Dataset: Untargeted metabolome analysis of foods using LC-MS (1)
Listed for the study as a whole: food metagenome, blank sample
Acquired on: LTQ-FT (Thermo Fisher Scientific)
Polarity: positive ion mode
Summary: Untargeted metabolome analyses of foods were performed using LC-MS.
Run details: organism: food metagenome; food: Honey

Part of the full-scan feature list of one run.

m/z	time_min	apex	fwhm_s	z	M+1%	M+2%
318.227	64.73	5.1e3	123	-	-	-
341.194	64.73	4.0e3	33	-	-	-
385.199	64.82	4.2e3	23	-	-	-
325.214	64.82	4.2e3	42	-	-	-
414.045	64.87	7.0e4	10	-	-	-
289.237	64.87	2.2e4	23	-	-	-
613.693	64.87	5.5e3	30	-	-	-
364.189	64.87	4.0e3	16	-	-	-
378.248	64.91	1.7e4	794	-	-	-
215.128	64.91	5.8e3	34	-	-	-
613.685	64.91	5.7e3	21	-	-	-
373.226	64.95	1.3e4	14	-	-	-
355.229	64.95	8.7e3	90	-	-	-
460.327	64.98	9.8e3	39	-	-	-
747.087	64.98	9.1e3	24	-	-	-
677.023	65.03	8.7e3	27	-	-	-
341.194	65.03	4.4e3	8	-	-	-
215.164	65.06	7.6e3	18	-	-	-
369.218	65.06	5.6e3	21	-	-	-
376.233	65.09	4.6e3	18	-	-	-
480.352	65.13	9.4e3	24	-	-	-
516.969	65.13	8.2e3	50	-	-	-
576.097	65.17	3.2e4	15	-	-	-
843.093	65.17	1.7e4	77	-	-	-
316.034	65.17	1.4e4	13	-	-	-
964.825	65.17	1.4e4	58	-	-	-
220.557	65.17	9.6e3	79	-	-	-
1125.872	65.17	5.0e3	16	-	-	-
612.643	65.21	1.4e4	70	-	-	-
1120.618	65.21	9.2e3	17	-	-	-
436.176	65.24	1.0e4	16	-	-	-
390.265	65.35	7.9e3	19	-	-	-
401.216	65.35	5.3e3	49	-	-	-
385.200	65.35	4.8e3	29	-	-	-
562.514	65.35	4.4e3	20	-	-	-
747.076	65.39	9.0e3	33	-	-	-
277.092	65.39	4.0e3	42	-	-	-
959.676	65.43	9.8e3	30	-	-	-
343.211	65.43	5.9e3	69	-	-	-
316.284	65.48	2.2e4	20	-	-	-
1120.597	65.48	1.1e4	27	-	-	-
675.751	65.48	8.0e3	27	-	-	-
443.185	65.52	4.0e3	20	-	-	-
322.185	65.57	9.2e3	64	-	-	-
373.223	65.61	3.4e4	19	1	15	-
390.250	65.61	9.8e3	12	-	-	-
967.415	65.61	9.4e3	46	-	-	-
613.685	65.61	5.5e3	19	-	-	-
943.524	65.65	1.9e4	17	1	63	-
750.202	65.65	1.3e4	61	-	-	-
399.253	65.65	6.2e3	98	-	-	-
336.202	65.65	5.9e3	58	-	-	-
391.249	65.65	5.6e3	55	-	-	-
615.790	65.65	4.8e3	21	-	-	-
306.117	65.68	4.1e3	9	-	-	-
288.123	65.72	6.9e3	18	-	-	-
214.252	65.72	6.1e3	18	-	-	-
392.284	65.76	1.1e4	210	-	-	-
431.244	65.80	5.9e3	35	-	-	-
392.229	65.80	5.2e3	37	-	-	-
467.313	65.80	4.3e3	14	-	-	-
517.715	65.84	1.1e4	59	-	-	-
522.205	65.84	6.5e3	77	-	-	-
371.222	65.87	4.2e3	18	-	-	-
325.213	65.94	5.2e3	41	-	-	-
562.069	65.97	9.2e3	13	-	-	-
229.162	65.97	6.6e3	22	-	-	-
614.738	66.02	1.2e4	56	-	-	-
563.833	66.02	7.2e3	100	-	-	-
279.158	66.02	5.1e3	44	-	-	-
401.214	66.02	4.4e3	45	-	-	-
379.250	66.02	4.3e3	33	-	-	-
505.351	66.06	6.2e3	26	-	-	-
304.284	66.10	8.8e3	15	-	-	-
747.078	66.10	7.7e3	20	-	-	-
414.045	66.13	2.9e4	8	-	-	-
318.227	66.16	6.5e3	90	-	-	-
210.091	66.20	1.2e4	19	-	-	-
411.198	66.20	4.9e3	43	-	-	-
610.562	66.23	7.2e3	142	-	-	-
613.689	66.23	5.0e3	38	-	-	-
750.200	66.30	1.0e4	13	-	-	-
277.092	66.30	4.7e3	63	-	-	-
1127.630	66.37	8.1e3	18	-	-	-
519.211	66.37	8.0e3	24	-	-	-
503.336	66.37	7.0e3	11	-	-	-
458.278	66.37	6.6e3	75	-	-	-
271.096	66.41	8.1e3	21	-	-	-
847.065	66.41	7.7e3	64	-	-	-
846.064	66.45	7.3e3	42	-	-	-
402.249	66.50	7.2e3	17	-	-	-
461.196	66.54	4.4e3	17	-	-	-
385.220	66.58	1.9e4	19	-	-	-
675.752	66.58	6.4e3	17	-	-	-
750.205	66.62	1.0e4	11	-	-	-
1124.108	66.62	9.7e3	47	-	-	-
516.971	66.62	7.6e3	171	-	-	-
369.223	66.62	7.5e3	82	-	-	-
522.197	66.62	5.7e3	28	-	-	-
171.552	66.62	4.0e3	13	-	-	-
